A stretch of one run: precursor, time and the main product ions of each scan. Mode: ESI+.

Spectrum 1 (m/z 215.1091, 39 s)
**major (>10%)** 126.969, 215.111
**minor (<10%)** 84.928, 98.949, 104.099, 107.059, 113.958, 128.918, 131.920, 132.939, 133.899, 142.032, 144.978, 146.976, 158.911, 170.949, 171.912, 186.912, 186.945, 188.961, 195.893, 199.059, 204.962

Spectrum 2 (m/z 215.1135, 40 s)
**major (>10%)** 215.111
**minor (<10%)** 84.929, 89.039, 129.951, 131.908, 138.914, 149.916, 158.051, 158.905, 172.939, 173.043, 175.007, 176.019, 177.950, 182.049, 192.930, 197.976, 202.941, 212.901, 213.104

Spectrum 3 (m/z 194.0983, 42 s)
**major (>10%)** 135.019, 153.995, 174.955, 175.089, 177.931, 194.101
**minor (<10%)** 84.929, 112.964, 122.004, 130.975, 131.009, 133.062, 133.157, 136.019, 139.010, 148.963, 151.925, 152.928, 154.944, 169.940, 170.145, 170.938, 177.093, 191.919

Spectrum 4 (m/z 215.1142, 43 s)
**major (>10%)** 143.021, 156.060, 196.981, 215.112
**minor (<10%)** 84.926, 86.931, 134.904, 146.873, 152.947, 157.058, 162.888, 174.089, 197.027, 204.915

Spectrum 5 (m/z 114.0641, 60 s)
**major (>10%)** 90.918, 112.000, 114.065
**minor (<10%)** 90.972, 100.916

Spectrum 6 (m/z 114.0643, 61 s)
**major (>10%)** 83.033, 86.029, 90.919, 100.914, 108.929, 112.047, 114.064

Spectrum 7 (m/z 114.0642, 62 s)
**major (>10%)** 90.918, 100.916, 112.000, 114.064
**minor (<10%)** 81.985, 86.996, 87.014

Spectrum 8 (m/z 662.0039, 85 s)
**major (>10%)** 262.209, 384.277, 622.027, 659.989, 662.011
**minor (<10%)** 271.942, 304.896, 393.967, 454.942, 464.700, 497.396, 499.798, 502.503, 504.805, 514.476, 528.887, 548.820, 558.030, 567.246, 569.811, 594.364, 602.031, 602.919, 612.913, 613.877

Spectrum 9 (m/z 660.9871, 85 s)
**major (>10%)** 149.921, 302.837, 339.142, 352.012, 360.908, 370.853, 430.767, 448.801, 471.035, 475.879, 484.852, 500.832, 501.932, 509.842, 540.349, 545.279, 550.256, 566.847, 570.349, 570.847, 585.924, 588.817, 589.682, 592.781, 604.384, 607.030, 622.020, 642.008

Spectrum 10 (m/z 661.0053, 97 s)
**major (>10%)** 192.880, 194.914, 269.917, 317.785, 340.829, 360.896, 362.253, 437.799, 439.975, 450.326, 459.855, 471.664, 480.021, 483.017, 501.352, 504.048, 510.376, 513.770, 526.796, 530.669, 571.276, 580.819, 593.785, 594.669, 601.004, 622.019, 626.478, 634.610

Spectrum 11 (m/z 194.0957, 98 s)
**major (>10%)** 89.027, 107.931, 118.880, 130.939, 133.061, 135.019, 136.023, 140.940, 146.973, 148.953, 151.929, 153.928, 158.950, 161.893, 162.989, 167.966, 170.920, 170.993, 172.971, 174.963, 176.982, 186.915

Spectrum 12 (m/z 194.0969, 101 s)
**major (>10%)** 130.976, 135.020, 194.099
**minor (<10%)** 98.922, 98.974, 133.063, 136.025, 136.910, 142.944, 152.927, 157.034, 162.028, 176.984

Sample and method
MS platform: maXis
Sample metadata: run type: blank
Project: 20200205 FecalKit LCMS Evaluation
Tags: fecal, swabs
MassIVE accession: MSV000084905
